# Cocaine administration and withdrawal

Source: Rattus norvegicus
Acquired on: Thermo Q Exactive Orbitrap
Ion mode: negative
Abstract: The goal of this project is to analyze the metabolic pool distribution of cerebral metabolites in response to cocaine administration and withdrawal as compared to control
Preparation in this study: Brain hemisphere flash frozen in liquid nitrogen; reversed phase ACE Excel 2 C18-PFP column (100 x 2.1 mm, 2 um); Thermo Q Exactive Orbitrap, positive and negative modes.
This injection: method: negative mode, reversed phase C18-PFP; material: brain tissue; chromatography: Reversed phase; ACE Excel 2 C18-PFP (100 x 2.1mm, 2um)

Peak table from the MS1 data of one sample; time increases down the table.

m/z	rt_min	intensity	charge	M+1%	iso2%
763.2	1.01	1.5e4	-	-	-
205.1	1.02	1.2e4	-	-	-
187.1	1.02	1.1e4	-	-	-
710.9	1.02	1.0e4	-	-	-
871.2	1.02	7.6e3	1	51	-
853.1	1.02	7.1e3	1	43	-
245.2	1.03	1.4e4	-	-	-
971.1	1.03	1.2e4	-	-	-
892.2	1.03	5.7e3	1	34	-
305.0	1.04	3.5e4	1	9	3
408.0	1.04	1.6e4	1	15	-
547.9	1.04	1.4e4	1	27	-
487.0	1.04	1.1e4	-	-	-
236.1	1.04	1.1e4	-	-	-
372.1	1.05	3.2e4	1	22	10
255.1	1.06	1.4e4	1	24	-
858.0	1.06	7.1e3	1	52	-
341.0	1.06	6.1e3	-	-	-
342.1	1.07	1.5e4	1	35	15
249.0	1.07	8.1e3	1	26	-
146.3	1.07	6.5e3	-	-	-
472.0	1.07	6.4e3	-	-	-
310.1	1.07	8.9e3	1	32	-
448.0	1.07	7.4e3	-	-	-
358.2	1.07	6.8e3	-	-	-
163.1	1.07	5.8e3	-	-	-
299.2	1.08	1.9e4	-	-	-
196.1	1.08	1.6e4	-	-	-
296.8	1.08	1.1e4	1	30	-
631.2	1.08	1.1e4	1	34	-
345.1	1.08	9.4e3	1	22	-
154.1	1.08	8.7e3	-	-	-
817.0	1.08	8.0e3	1	45	29
318.2	1.08	7.5e3	1	34	-
259.2	1.08	6.8e3	-	-	-
230.1	1.09	2.2e4	1	16	9
303.0	1.09	2.2e4	1	13	-
628.1	1.09	1.5e4	1	21	-
262.1	1.09	8.2e3	-	-	-
926.3	1.09	7.1e3	-	-	-
397.1	1.10	2.1e4	1	25	13
625.1	1.10	1.2e4	1	28	20
437.9	1.10	7.8e3	1	40	-
577.3	1.10	5.9e3	-	-	-
622.1	1.10	5.7e3	-	-	-
359.2	1.10	5.6e3	-	-	-
245.1	1.11	3.1e4	1	10	5
394.1	1.11	2.6e4	1	19	-
376.2	1.11	1.3e4	-	-	-
215.2	1.11	1.3e4	1	22	-
872.8	1.11	8.5e3	1	16	-
876.3	1.11	6.1e3	1	42	17
145.0	1.11	1.0e4	-	-	-
405.2	1.11	8.4e3	-	-	-
402.1	1.11	6.6e3	1	15	-
253.1	1.12	2.3e4	-	-	-
271.0	1.12	1.2e4	-	-	-
918.2	1.12	1.2e4	1	17	-
217.0	1.12	1.2e4	-	-	-
357.1	1.13	3.0e4	-	-	-
121.0	1.13	2.4e4	-	-	-
347.1	1.13	1.1e4	1	15	-
918.9	1.13	6.6e3	-	-	-
791.3	1.14	1.6e4	-	-	-
337.1	1.14	1.1e4	1	27	14
242.1	1.14	7.5e3	-	-	-
254.1	1.15	1.7e4	-	-	-
767.1	1.15	7.4e3	-	-	-
413.2	1.15	1.6e4	-	-	-
366.9	1.15	5.9e3	-	-	-
362.1	1.16	2.7e4	1	14	3
358.1	1.19	6.7e3	-	-	-
346.1	1.19	2.9e4	1	14	4
996.0	1.19	1.0e4	1	47	-
632.1	1.19	9.3e3	1	37	14
553.0	1.19	8.0e3	1	25	13
767.0	1.20	9.5e3	-	-	-
286.0	1.21	7.3e3	-	-	-
233.1	1.21	7.2e3	-	-	-
322.2	1.21	5.6e3	1	31	-
577.3	1.22	8.1e3	1	33	12
276.1	1.23	2.5e4	1	27	-
542.1	1.23	5.7e3	1	50	-
925.2	1.24	2.0e4	-	-	-
248.1	1.24	1.5e4	-	-	-
361.1	1.24	1.1e4	-	-	-
996.0	1.24	1.0e4	1	62	14
359.1	1.24	1.0e4	1	30	-
216.1	1.25	1.4e4	1	24	26
203.1	1.25	5.8e3	-	-	-
316.1	1.26	9.5e3	1	22	-
167.1	1.26	6.7e3	-	-	-
405.2	1.27	6.1e3	1	32	-
544.2	1.29	1.8e4	1	29	-
929.1	1.30	1.3e4	1	32	11
358.2	1.30	1.1e4	-	-	-
747.1	1.30	6.4e3	-	-	-
191.1	1.30	5.9e3	-	-	-
206.1	1.31	1.2e4	-	-	-
329.2	1.31	5.8e3	-	-	-
494.2	1.31	3.0e4	1	39	-
245.2	1.31	2.5e4	1	11	-
465.9	1.31	9.6e3	1	34	-
288.0	1.32	6.0e3	-	-	-
575.2	1.34	3.1e4	1	58	7
461.2	1.34	1.1e4	-	-	-
230.1	1.34	8.2e3	-	-	-
181.1	1.34	3.1e4	1	11	-
149.0	1.34	2.4e4	1	7	-
335.0	1.34	9.1e3	-	-	-
336.1	1.34	6.2e3	-	-	-
396.2	1.34	5.8e3	1	27	-
337.1	1.35	1.2e4	1	14	-
398.2	1.36	3.2e4	1	20	6
499.3	1.36	1.0e4	1	30	-
137.0	1.36	9.4e3	-	-	-
280.2	1.36	8.0e3	-	-	-
215.1	1.36	6.2e3	-	-	-
656.3	1.37	3.4e4	1	19	3
273.1	1.37	1.2e4	-	-	-
491.2	1.37	8.0e3	1	30	-
582.3	1.37	6.0e3	1	36	-
370.1	1.38	2.8e4	1	13	7
385.1	1.38	2.3e4	1	21	-
707.4	1.38	5.6e3	1	37	-
329.1	1.38	3.2e4	1	13	-
883.7	1.38	2.6e4	-	-	-
760.3	1.38	1.9e4	-	-	-
841.1	1.38	1.7e4	-	-	-
802.7	1.38	1.5e4	1	49	-
964.8	1.38	1.5e4	-	-	-
821.2	1.38	8.3e3	-	-	-
922.1	1.39	9.4e3	-	-	-
965.5	1.39	9.3e3	-	-	-
930.3	1.39	6.9e3	-	-	-
148.1	1.39	6.6e3	-	-	-
902.5	1.39	6.4e3	-	-	-
623.2	1.39	6.3e3	-	-	-
188.1	1.40	2.2e4	1	14	-
224.1	1.40	1.6e4	-	-	-
116.0	1.40	1.0e4	-	-	-
581.2	1.40	1.0e4	-	-	-
983.1	1.40	8.2e3	-	-	-
503.0	1.40	7.4e3	-	-	-
858.1	1.40	7.0e3	1	46	-
401.2	1.41	3.4e4	1	25	9
274.1	1.41	1.8e4	-	-	-
358.1	1.41	1.3e4	-	-	-
194.1	1.42	2.9e4	1	19	-
260.1	1.42	2.6e4	1	16	-
440.2	1.42	9.0e3	-	-	-
472.3	1.42	6.3e3	-	-	-
521.3	1.43	2.4e4	-	-	-
225.2	1.43	6.2e3	-	-	-
546.3	1.43	6.1e3	-	-	-
192.1	1.43	5.9e3	-	-	-
200.1	1.43	5.9e3	-	-	-
155.1	1.43	1.7e4	1	13	-
341.2	1.43	1.1e4	-	-	-
370.2	1.43	1.0e4	-	-	-
495.2	1.43	8.2e3	-	-	-
306.1	1.43	7.5e3	-	-	-
281.1	1.43	7.5e3	-	-	-
525.0	1.43	6.3e3	1	40	-
482.1	1.44	1.3e4	-	-	-
264.0	1.44	6.9e3	1	16	-
399.1	1.44	6.8e3	-	-	-
263.3	1.44	6.0e3	-	-	-
519.8	1.44	5.7e3	-	-	-
359.2	1.44	5.7e3	-	-	-
381.2	1.45	2.5e4	1	18	-
554.9	1.45	2.3e4	-	-	-
553.3	1.45	1.3e4	-	-	-
417.2	1.45	7.4e3	-	-	-
404.2	1.45	7.1e3	-	-	-
238.1	1.45	5.9e3	-	-	-
461.3	1.46	1.4e4	-	-	-
554.1	1.46	1.3e4	-	-	-
342.1	1.46	9.5e3	-	-	-
621.0	1.46	9.0e3	-	-	-
298.2	1.46	8.0e3	1	17	-
893.0	1.46	6.9e3	-	-	-
173.1	1.46	6.4e3	-	-	-
725.9	1.46	6.1e3	-	-	-
528.2	1.46	5.8e3	-	-	-
528.9	1.46	3.1e4	-	-	-
146.1	1.46	9.1e3	-	-	-
88.0	1.46	8.1e3	-	-	-
563.0	1.46	6.2e3	-	-	-
380.2	1.47	3.4e4	-	-	-
116.1	1.47	1.1e4	-	-	-
568.0	1.47	9.8e3	1	40	-
593.0	1.47	9.6e3	-	-	-
346.1	1.47	7.3e3	-	-	-
631.8	1.47	5.7e3	-	-	-
232.1	1.48	3.3e4	1	14	12
712.0	1.48	1.2e4	1	31	-
371.2	1.48	6.9e3	-	-	-
673.2	1.48	6.2e3	-	-	-
422.3	1.48	6.1e3	-	-	-
